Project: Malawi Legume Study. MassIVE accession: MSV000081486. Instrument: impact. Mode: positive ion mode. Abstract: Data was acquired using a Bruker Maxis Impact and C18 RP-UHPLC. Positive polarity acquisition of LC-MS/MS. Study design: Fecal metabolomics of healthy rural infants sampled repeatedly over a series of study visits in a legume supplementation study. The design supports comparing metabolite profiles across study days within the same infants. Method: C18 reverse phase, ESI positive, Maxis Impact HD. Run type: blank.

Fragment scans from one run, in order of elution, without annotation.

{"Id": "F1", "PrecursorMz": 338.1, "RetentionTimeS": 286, "mass": [338.1, 331.2, 255.1, 283.5, 137.0, 141.0, 311.0, 338.5, 142.1, 230.6, 305.2, 332.9, 278.9, 123.0, 240.9, 316.9, 303.4, 325.4], "relInt": [100, 74, 48, 44, 43, 42, 41, 41, 37, 37, 37, 36, 31, 30, 30, 30, 28, 28]}

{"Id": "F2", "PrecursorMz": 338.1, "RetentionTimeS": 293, "mass": [338.1, 292.9, 291.0, 229.0, 252.5, 83.1, 286.1, 303.5, 304.6, 286.9, 314.0, 338.2, 317.0, 255.0, 277.2, 254.9, 195.0, 329.1], "relInt": [100, 51, 48, 47, 44, 40, 40, 39, 39, 37, 37, 37, 36, 35, 32, 31, 29, 28]}

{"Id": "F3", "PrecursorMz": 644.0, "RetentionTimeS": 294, "mass": [644.0, 641.0, 602.0, 288.0, 344.4, 305.1, 471.2, 506.0, 427.0, 615.0, 621.1, 180.9, 624.2, 594.6, 641.3, 501.0, 643.9, 247.9], "relInt": [100, 14, 11, 11, 10, 10, 10, 10, 9, 9, 9, 8, 8, 8, 8, 8, 7, 7]}

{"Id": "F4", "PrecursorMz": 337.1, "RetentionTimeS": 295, "mass": [337.1, 100.0, 337.1, 300.1, 337.2, 136.0, 251.9, 331.2, 289.9, 333.1, 337.2, 295.0, 335.2, 337.3, 282.0, 323.9, 326.7, 335.2], "relInt": [100, 13, 12, 10, 7, 6, 6, 6, 6, 6, 5, 5, 5, 5, 4, 4, 4, 4]}

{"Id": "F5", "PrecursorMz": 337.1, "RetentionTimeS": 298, "mass": [337.1, 331.2, 193.9, 187.1, 283.1, 152.9, 312.9, 198.1, 283.0, 309.1, 307.0, 85.0, 132.9, 282.4, 294.9, 111.0, 137.1, 221.6], "relInt": [100, 16, 10, 10, 10, 9, 9, 8, 8, 8, 7, 7, 7, 7, 7, 6, 6, 6]}

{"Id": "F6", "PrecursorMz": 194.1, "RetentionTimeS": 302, "mass": [194.1, 167.1, 135.0, 95.0, 151.5, 85.0, 152.9, 181.1, 100.0, 137.1, 150.1, 113.0, 118.9, 171.0, 194.0, 123.1, 153.0], "relInt": [100, 26, 24, 9, 7, 6, 6, 6, 6, 5, 4, 4, 4, 3, 3, 3, 3]}

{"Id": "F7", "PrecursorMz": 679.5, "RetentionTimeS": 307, "mass": [679.5, 608.9, 538.5, 425.7, 679.4, 619.2, 118.1, 621.0, 631.1, 640.3, 505.3, 162.9, 451.1, 637.0, 642.1, 601.0, 377.0, 536.5], "relInt": [100, 10, 9, 9, 8, 8, 7, 7, 7, 7, 7, 6, 6, 6, 6, 6, 5, 5]}

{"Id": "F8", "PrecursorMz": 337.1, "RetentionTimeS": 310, "mass": [337.1, 313.2, 300.9, 232.1, 246.0, 335.2, 312.0, 324.0, 231.0, 307.2, 249.1, 124.0, 316.5, 333.2, 141.0, 198.0, 126.0, 280.9], "relInt": [100, 11, 9, 7, 7, 6, 6, 6, 6, 6, 5, 5, 5, 5, 5, 5, 5, 4]}

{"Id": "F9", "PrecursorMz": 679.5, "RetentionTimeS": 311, "mass": [679.5, 649.3, 120.0, 679.8, 614.0, 261.0, 141.1, 256.6, 335.1, 394.8, 418.9, 623.5, 193.0, 313.5, 401.0, 362.8, 628.0, 494.1], "relInt": [100, 11, 8, 8, 8, 8, 7, 6, 6, 6, 6, 6, 5, 5, 5, 5, 5, 5]}

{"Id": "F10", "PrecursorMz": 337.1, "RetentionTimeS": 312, "mass": [337.1, 295.0, 336.9, 333.2, 328.9, 337.2, 305.2, 337.0, 297.1, 337.0, 134.9, 167.1, 280.1, 314.6, 331.6, 145.1, 158.5, 332.9], "relInt": [100, 11, 11, 10, 9, 9, 9, 9, 8, 8, 7, 7, 7, 7, 7, 7, 7, 7]}

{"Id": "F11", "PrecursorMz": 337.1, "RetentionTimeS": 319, "mass": [337.1, 177.1, 332.2, 266.1, 319.2, 145.1, 287.9, 224.9, 267.9, 337.0, 249.9, 293.9, 301.6, 203.1, 237.1, 253.9, 276.9, 335.2], "relInt": [100, 12, 11, 11, 11, 10, 10, 9, 9, 9, 9, 8, 8, 8, 8, 8, 8, 8]}

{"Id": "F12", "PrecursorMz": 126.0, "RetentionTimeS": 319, "mass": [85.0, 103.0, 84.0, 88.0, 92.9, 85.1, 126.1, 93.1, 105.0], "relInt": [100, 39, 9, 8, 8, 7, 7, 5, 5]}

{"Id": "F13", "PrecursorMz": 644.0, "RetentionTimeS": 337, "mass": [644.0, 641.0, 461.0, 589.0, 232.9, 354.0, 315.9, 554.9, 266.9, 463.9, 383.2, 622.0, 103.0, 568.1, 133.1, 522.5, 250.0, 251.0], "relInt": [100, 13, 12, 11, 11, 11, 11, 11, 9, 9, 9, 9, 9, 9, 8, 8, 8, 8]}

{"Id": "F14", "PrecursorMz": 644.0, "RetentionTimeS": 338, "mass": [644.0, 603.0, 281.0, 317.1, 296.2, 565.8, 601.9, 524.0, 175.0, 297.7, 525.8, 590.0, 207.0, 515.9, 595.0, 116.9, 338.1, 500.1], "relInt": [100, 15, 10, 10, 9, 9, 9, 8, 8, 8, 8, 7, 7, 7, 7, 7, 7, 7]}

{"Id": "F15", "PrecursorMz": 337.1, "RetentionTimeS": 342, "mass": [337.1, 325.1, 260.1, 296.0, 271.0, 337.2, 215.1, 211.5, 299.1, 337.0, 311.9, 318.0, 226.9, 93.1, 337.2, 301.0, 332.2, 290.2], "relInt": [100, 15, 12, 12, 12, 12, 10, 9, 9, 8, 8, 8, 7, 7, 7, 7, 7, 6]}

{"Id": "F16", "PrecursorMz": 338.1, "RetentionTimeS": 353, "mass": [232.9, 331.2, 240.4, 299.1, 215.0, 338.1, 249.2, 316.2, 199.0, 265.9, 332.2, 338.1, 100.0, 195.0, 205.0, 230.9, 273.1, 239.5], "relInt": [100, 97, 82, 82, 76, 76, 74, 74, 71, 71, 71, 68, 65, 65, 65, 62, 62, 59]}

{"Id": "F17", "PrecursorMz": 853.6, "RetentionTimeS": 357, "mass": [853.6, 123.1, 430.5, 536.7, 437.6, 443.2, 204.1, 634.7, 673.9, 599.5, 680.7, 796.2, 532.3, 237.0, 550.9, 812.0, 797.6, 364.6], "relInt": [100, 9, 9, 9, 8, 8, 8, 8, 8, 7, 7, 7, 7, 6, 6, 6, 6, 6]}

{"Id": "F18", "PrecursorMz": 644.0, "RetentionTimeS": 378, "mass": [644.0, 293.6, 391.0, 543.4, 644.1, 586.2, 207.0, 336.0, 480.6, 593.3, 640.6, 201.0, 386.7, 588.2, 603.4, 604.6, 283.2, 357.2], "relInt": [100, 17, 12, 12, 12, 11, 10, 10, 10, 10, 10, 9, 9, 9, 9, 9, 8, 8]}

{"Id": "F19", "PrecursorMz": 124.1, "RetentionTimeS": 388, "mass": [124.1, 124.0, 116.0, 124.0, 102.0], "relInt": [100, 11, 7, 6, 6]}

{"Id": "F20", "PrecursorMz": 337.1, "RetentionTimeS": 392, "mass": [337.1, 337.2, 148.9, 334.0, 281.4, 302.3, 295.0, 321.3, 144.1, 253.1, 325.0, 312.9, 148.1, 315.9, 331.2], "relInt": [100, 10, 9, 9, 8, 8, 7, 7, 7, 7, 7, 6, 6, 6, 5]}

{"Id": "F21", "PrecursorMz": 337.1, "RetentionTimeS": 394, "mass": [337.1, 337.0, 123.0, 297.2, 166.5, 174.9, 297.9, 334.2, 170.9, 165.2, 195.1, 281.3, 310.1, 328.9, 336.9, 265.2, 293.8, 337.3], "relInt": [100, 9, 8, 8, 7, 7, 7, 7, 6, 6, 6, 6, 6, 6, 6, 5, 5, 5]}

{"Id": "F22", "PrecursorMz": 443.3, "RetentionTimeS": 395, "mass": [443.3, 411.5, 443.3, 421.8, 382.8, 331.2, 433.8, 394.2, 239.5, 372.9, 439.8, 89.1, 438.0, 316.2, 427.3, 124.1, 334.6, 353.2], "relInt": [100, 12, 10, 8, 8, 8, 8, 7, 7, 7, 7, 7, 7, 6, 6, 6, 6, 6]}

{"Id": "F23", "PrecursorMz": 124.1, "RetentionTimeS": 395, "mass": [124.1, 88.5], "relInt": [100, 8]}

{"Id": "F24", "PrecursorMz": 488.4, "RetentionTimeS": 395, "mass": [488.4, 313.3, 416.2, 449.0, 199.2, 231.1, 224.9, 250.9, 226.1, 427.1, 314.2, 273.0, 434.1, 443.7, 418.9, 177.0, 210.9, 350.1], "relInt": [100, 79, 67, 56, 48, 48, 46, 46, 44, 44, 43, 41, 39, 38, 34, 33, 31, 31]}

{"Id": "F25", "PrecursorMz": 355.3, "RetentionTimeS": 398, "mass": [355.3, 95.1, 331.3, 115.1, 353.4, 271.9, 251.7, 353.3, 299.1, 353.2, 147.1, 338.3, 313.3, 332.3, 312.9, 317.1, 131.1, 308.9], "relInt": [100, 19, 18, 15, 15, 12, 12, 11, 10, 10, 9, 9, 9, 9, 9, 9, 8, 8]}

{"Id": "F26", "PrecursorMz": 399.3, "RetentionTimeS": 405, "mass": [399.3, 399.3, 286.1, 202.5, 387.0, 224.9, 378.0, 377.0, 159.0, 194.9, 285.1, 367.0, 179.0, 195.1, 317.5, 339.2, 116.9, 183.1], "relInt": [100, 15, 13, 12, 12, 12, 12, 10, 9, 8, 8, 8, 7, 7, 7, 7, 7, 7]}

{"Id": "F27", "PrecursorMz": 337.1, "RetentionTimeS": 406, "mass": [337.1, 153.8, 272.0, 221.3, 337.2, 169.0, 334.9, 318.9, 335.1, 168.0, 270.9, 329.6, 181.0, 310.0, 83.0, 308.1, 197.1, 337.2], "relInt": [100, 13, 7, 5, 5, 5, 5, 4, 4, 4, 4, 4, 4, 4, 4, 4, 3, 3]}

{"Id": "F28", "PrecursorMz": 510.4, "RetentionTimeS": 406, "mass": [142.0, 369.4, 370.4, 488.0, 175.2, 184.1, 400.8, 510.4, 125.1, 341.3, 339.3, 370.3, 464.6, 119.1, 137.1, 274.9, 426.3, 161.1], "relInt": [100, 20, 11, 8, 8, 6, 6, 6, 5, 5, 5, 5, 5, 5, 5, 5, 5, 4]}

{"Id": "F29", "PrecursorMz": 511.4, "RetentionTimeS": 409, "mass": [142.0, 369.4, 161.1, 135.1, 201.2, 339.3, 138.1, 495.3, 179.1, 147.1, 215.2, 370.4, 285.3, 495.4, 140.7, 221.1, 92.3, 143.0], "relInt": [100, 53, 11, 10, 9, 9, 9, 8, 8, 8, 7, 7, 7, 7, 6, 6, 6, 6]}

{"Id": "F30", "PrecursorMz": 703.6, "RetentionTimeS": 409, "mass": [184.1, 566.5, 703.6, 185.1, 322.3, 213.1, 242.1, 166.1, 499.0, 611.2, 304.1, 524.1, 566.5, 445.0, 588.0, 700.5, 234.0, 487.8], "relInt": [100, 15, 12, 9, 8, 7, 7, 6, 6, 6, 6, 6, 6, 5, 5, 5, 5, 5]}

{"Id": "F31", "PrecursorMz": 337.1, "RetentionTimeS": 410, "mass": [337.1, 123.1, 337.1, 215.1, 325.5, 193.1, 226.9, 317.1, 331.0, 187.0, 125.1, 303.3, 335.2, 180.0, 185.2, 315.3, 320.2, 200.9], "relInt": [100, 11, 10, 9, 9, 8, 7, 7, 6, 6, 6, 5, 5, 4, 4, 4, 4, 4]}

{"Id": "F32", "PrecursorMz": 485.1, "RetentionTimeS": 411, "mass": [485.1, 313.3, 91.0, 312.3, 247.1, 225.1, 446.8, 460.0, 158.2, 462.7, 482.1, 259.9, 233.1, 464.0, 393.7, 168.0, 265.1, 336.0], "relInt": [100, 27, 13, 10, 10, 9, 9, 9, 8, 8, 8, 8, 8, 8, 8, 7, 7, 7]}

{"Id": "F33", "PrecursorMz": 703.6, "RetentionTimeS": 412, "mass": [184.1, 703.6, 185.1, 186.1, 246.2, 644.0, 580.3, 566.6, 701.5, 268.9, 643.7, 307.6, 536.4, 154.1, 567.6, 125.0, 266.0, 290.1], "relInt": [100, 15, 10, 7, 7, 7, 6, 5, 5, 5, 5, 5, 5, 4, 4, 4, 4, 4]}

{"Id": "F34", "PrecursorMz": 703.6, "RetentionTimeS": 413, "mass": [184.1, 644.0, 185.1, 645.0, 125.0, 253.0, 566.6, 701.5, 429.0, 481.2, 703.6, 388.9, 520.0, 233.4, 306.1, 318.9, 639.0, 703.5], "relInt": [100, 21, 21, 12, 10, 10, 9, 9, 9, 9, 9, 7, 7, 7, 7, 6, 6, 6]}

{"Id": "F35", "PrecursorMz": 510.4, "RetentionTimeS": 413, "mass": [142.0, 369.4, 370.4, 161.1, 339.3, 369.3, 326.3, 229.2, 233.2, 188.2, 100.0, 129.1, 176.9, 137.1, 245.1, 81.1, 173.0, 273.3], "relInt": [100, 74, 26, 23, 11, 10, 10, 9, 9, 9, 9, 9, 8, 7, 7, 7, 7, 7]}

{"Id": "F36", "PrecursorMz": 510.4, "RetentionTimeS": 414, "mass": [142.0, 369.4, 370.4, 147.1, 339.3, 369.3, 121.1, 149.1, 143.0, 222.5, 161.1, 175.1, 463.1, 462.7, 264.3, 493.2, 233.2, 203.2], "relInt": [100, 33, 21, 14, 12, 11, 9, 8, 8, 7, 6, 6, 6, 6, 6, 5, 5, 5]}

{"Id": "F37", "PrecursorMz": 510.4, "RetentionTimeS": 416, "mass": [142.0, 369.4, 147.1, 175.1, 369.3, 247.2, 195.0, 141.9, 174.0, 370.4, 508.7, 229.2, 451.3, 489.8, 200.1, 451.2, 85.9, 144.0], "relInt": [100, 60, 19, 16, 12, 10, 8, 7, 7, 7, 7, 7, 7, 7, 6, 6, 6, 6]}

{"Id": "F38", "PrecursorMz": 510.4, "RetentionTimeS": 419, "mass": [369.4, 142.0, 370.4, 147.1, 195.0, 139.1, 161.1, 95.1, 341.4, 102.5, 349.2, 95.7, 123.1, 183.0, 83.1, 426.3, 451.3, 229.2], "relInt": [100, 98, 25, 18, 15, 14, 13, 12, 12, 11, 10, 10, 10, 10, 9, 9, 9, 8]}

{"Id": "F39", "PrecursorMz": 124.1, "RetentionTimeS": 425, "mass": [124.1, 117.0, 116.0, 124.0], "relInt": [100, 10, 5, 3]}

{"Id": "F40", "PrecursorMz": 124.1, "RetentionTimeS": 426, "mass": [124.1, 123.1], "relInt": [100, 14]}

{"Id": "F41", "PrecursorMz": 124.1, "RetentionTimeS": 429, "mass": [124.1, 124.0, 114.0, 124.2], "relInt": [100, 12, 9, 5]}

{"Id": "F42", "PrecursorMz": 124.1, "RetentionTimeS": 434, "mass": [124.1, 84.1, 107.0, 117.0, 102.6, 83.1, 124.0], "relInt": [100, 12, 9, 9, 9, 7, 5]}

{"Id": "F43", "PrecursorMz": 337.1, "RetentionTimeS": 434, "mass": [337.1, 315.1, 81.1, 337.2, 229.2, 314.2, 201.2, 232.8, 294.0, 149.1, 337.0, 328.9, 203.0], "relInt": [100, 12, 11, 8, 7, 7, 6, 5, 5, 5, 5, 4, 4]}

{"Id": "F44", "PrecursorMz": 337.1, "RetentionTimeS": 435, "mass": [337.1, 134.1, 221.9, 326.3, 331.2, 184.9, 204.9, 337.1, 114.1, 272.9], "relInt": [100, 11, 8, 7, 7, 7, 7, 6, 5, 5]}

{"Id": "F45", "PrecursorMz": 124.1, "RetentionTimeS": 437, "mass": [124.1, 84.0, 84.1, 116.0, 117.0, 83.1, 109.0], "relInt": [100, 5, 5, 4, 3, 3, 3]}

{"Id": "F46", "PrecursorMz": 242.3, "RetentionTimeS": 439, "mass": [242.3, 230.3, 74.9, 241.9, 200.9, 242.1, 134.0, 91.0], "relInt": [100, 12, 10, 10, 9, 9, 8, 7]}

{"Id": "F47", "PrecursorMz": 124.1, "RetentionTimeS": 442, "mass": [124.1, 83.1, 116.0, 84.9, 84.1, 124.1, 85.0], "relInt": [100, 5, 5, 5, 5, 5, 4]}

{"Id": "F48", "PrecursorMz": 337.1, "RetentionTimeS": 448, "mass": [337.1, 313.2, 331.2, 257.3, 314.8, 314.8, 185.2, 335.2, 296.3, 303.2, 337.2, 242.9, 335.0, 125.1, 182.9, 335.0, 335.2, 140.1], "relInt": [100, 14, 11, 7, 7, 7, 6, 6, 6, 6, 5, 5, 5, 5, 4, 4, 4, 4]}

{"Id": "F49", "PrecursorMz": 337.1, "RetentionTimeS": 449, "mass": [337.1, 337.2, 335.2, 331.2, 337.0, 285.6, 337.2, 116.1, 303.2, 184.1, 313.2, 225.0, 295.2, 254.8, 294.9, 337.1, 336.9, 140.1], "relInt": [100, 14, 10, 7, 6, 6, 6, 5, 5, 5, 5, 5, 4, 4, 4, 4, 3, 3]}

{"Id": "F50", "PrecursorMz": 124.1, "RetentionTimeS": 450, "mass": [124.1, 119.0, 117.0], "relInt": [100, 5, 4]}

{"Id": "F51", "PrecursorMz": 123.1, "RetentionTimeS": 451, "mass": [123.1, 123.0, 97.0], "relInt": [100, 84, 76]}

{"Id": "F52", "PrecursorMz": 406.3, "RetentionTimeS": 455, "mass": [406.3, 360.3, 406.3, 184.1, 376.2, 123.1, 139.1, 133.0, 133.1, 297.2, 264.3, 281.0, 381.5, 186.5, 370.9, 83.1, 335.1, 337.0], "relInt": [100, 23, 13, 10, 9, 8, 7, 6, 6, 6, 6, 6, 6, 5, 5, 5, 5, 5]}

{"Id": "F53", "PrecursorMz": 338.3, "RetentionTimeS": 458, "mass": [338.1, 338.4, 318.6, 215.1, 312.1, 296.3, 321.3, 335.8, 249.1, 291.2, 302.9, 103.1, 184.9, 184.9, 335.2, 293.2], "relInt": [100, 65, 29, 23, 23, 22, 22, 20, 19, 16, 16, 15, 15, 15, 15, 14]}

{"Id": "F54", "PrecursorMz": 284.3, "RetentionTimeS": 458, "mass": [284.3, 127.1, 81.0, 95.1, 284.3, 167.6, 169.1, 169.0, 116.0, 263.9, 169.0, 249.9, 193.2, 242.2, 251.0, 266.3], "relInt": [100, 12, 10, 9, 9, 9, 9, 8, 7, 7, 7, 7, 6, 6, 6, 5]}

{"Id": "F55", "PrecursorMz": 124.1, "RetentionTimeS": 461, "mass": [124.1, 116.0, 109.9, 124.0, 84.1, 83.1, 124.4, 124.1, 114.0], "relInt": [100, 6, 4, 4, 4, 4, 4, 3, 3]}

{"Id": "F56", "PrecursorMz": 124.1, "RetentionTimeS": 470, "mass": [124.1, 124.1, 116.0, 96.0, 124.0, 124.2], "relInt": [100, 14, 6, 5, 4, 4]}

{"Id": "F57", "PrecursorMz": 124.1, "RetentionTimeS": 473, "mass": [124.1, 117.0], "relInt": [100, 9]}

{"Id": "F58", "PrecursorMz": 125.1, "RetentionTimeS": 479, "mass": [125.1, 85.0, 117.0, 112.9, 116.0], "relInt": [100, 51, 45, 33, 23]}

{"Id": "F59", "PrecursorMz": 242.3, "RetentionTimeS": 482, "mass": [242.3, 242.2, 86.1, 184.9, 242.1, 91.0, 242.2, 85.1, 134.1, 195.9, 83.1, 215.9], "relInt": [100, 11, 7, 7, 7, 7, 6, 6, 6, 6, 5, 5]}

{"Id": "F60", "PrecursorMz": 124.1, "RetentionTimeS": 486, "mass": [124.1, 124.0, 84.1, 81.0], "relInt": [100, 6, 2, 1]}

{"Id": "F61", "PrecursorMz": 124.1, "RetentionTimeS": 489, "mass": [124.1, 124.0, 84.1, 117.0, 83.1], "relInt": [100, 3, 2, 2, 2]}

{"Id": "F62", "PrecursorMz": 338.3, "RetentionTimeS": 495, "mass": [338.3, 226.2, 83.1, 114.1, 97.1, 195.2, 230.9, 321.3, 128.1, 338.2, 123.1, 135.1, 199.0, 142.1, 221.2, 294.8, 338.1, 111.1], "relInt": [100, 18, 17, 16, 16, 14, 13, 13, 13, 12, 12, 11, 10, 9, 9, 9, 9, 9]}

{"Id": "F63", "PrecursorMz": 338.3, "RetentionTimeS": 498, "mass": [338.3, 338.1, 114.1, 80.9, 125.1, 321.3, 116.7, 97.1, 95.1, 190.0, 85.1, 83.1, 209.2, 303.3, 85.1, 111.1, 163.1, 179.2], "relInt": [100, 27, 18, 12, 11, 11, 10, 9, 7, 6, 6, 6, 6, 6, 5, 5, 5, 5]}

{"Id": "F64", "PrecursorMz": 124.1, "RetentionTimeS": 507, "mass": [124.1, 124.0, 84.0, 103.0, 117.0, 116.0, 83.1, 101.9, 122.1], "relInt": [100, 3, 2, 2, 2, 1, 1, 1, 1]}

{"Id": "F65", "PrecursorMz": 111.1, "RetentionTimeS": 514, "mass": [108.5, 109.5, 99.5, 97.0, 88.0, 106.0, 111.1, 107.0, 100.5, 100.0, 98.0, 108.6, 98.0, 106.0, 103.9, 109.1, 105.8, 101.0], "relInt": [100, 48, 45, 42, 34, 34, 22, 22, 17, 12, 11, 10, 8, 6, 6, 5, 4, 4]}

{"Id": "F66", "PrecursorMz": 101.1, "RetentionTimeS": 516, "mass": [101.1, 100.1, 100.0], "relInt": [100, 8, 5]}

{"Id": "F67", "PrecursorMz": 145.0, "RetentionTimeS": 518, "mass": [122.0, 145.0, 132.0, 118.0, 85.0, 123.0, 103.9, 124.0, 131.9], "relInt": [100, 29, 16, 7, 4, 4, 4, 3, 3]}

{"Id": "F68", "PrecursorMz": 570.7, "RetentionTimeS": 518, "mass": [570.7, 571.1, 568.6, 201.0, 164.0, 284.8, 362.9, 511.8, 400.9, 532.4, 232.9, 300.3, 285.8, 566.1, 117.1, 245.7, 571.0, 185.9], "relInt": [100, 93, 37, 18, 14, 13, 12, 12, 12, 12, 11, 11, 11, 11, 10, 10, 10, 10]}

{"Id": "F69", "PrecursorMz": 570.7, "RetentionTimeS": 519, "mass": [570.7, 571.1, 300.3, 568.6, 159.0, 264.3, 184.9, 294.9, 570.4, 570.6, 334.8, 215.1, 82.9, 326.9, 446.7, 235.2, 186.1, 303.8], "relInt": [100, 83, 18, 15, 14, 14, 14, 13, 12, 10, 9, 9, 8, 8, 8, 8, 7, 7]}

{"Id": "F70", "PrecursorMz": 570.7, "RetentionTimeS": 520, "mass": [571.1, 570.7, 570.4, 568.6, 300.3, 352.8, 336.9, 215.1, 248.2, 91.0, 142.2, 157.1, 568.1, 186.1, 189.1, 345.8, 354.8, 353.8], "relInt": [100, 91, 21, 16, 14, 14, 13, 12, 10, 9, 9, 9, 8, 8, 8, 7, 7, 7]}

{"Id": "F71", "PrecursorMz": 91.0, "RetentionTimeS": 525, "mass": [88.0, 88.1, 88.5], "relInt": [100, 22, 17]}

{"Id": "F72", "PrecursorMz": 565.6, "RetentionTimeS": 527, "mass": [282.3, 565.6, 310.3, 159.0, 563.4, 311.3, 91.0, 226.9, 299.3, 283.3, 562.4, 284.8, 281.3, 209.1, 254.3, 346.8, 227.0, 184.9], "relInt": [100, 58, 51, 24, 22, 20, 19, 17, 17, 15, 14, 14, 13, 13, 11, 11, 11, 11]}

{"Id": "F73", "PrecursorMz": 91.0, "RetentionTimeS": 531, "mass": [88.0, 79.0, 91.1], "relInt": [100, 14, 12]}

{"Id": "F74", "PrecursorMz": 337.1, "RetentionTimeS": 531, "mass": [337.1, 80.9, 337.2, 135.0, 284.3, 305.6, 261.2, 125.1, 140.1, 168.1, 294.1, 226.2, 302.9, 247.2, 152.0], "relInt": [100, 11, 9, 8, 8, 8, 8, 7, 7, 5, 5, 5, 5, 5, 4]}
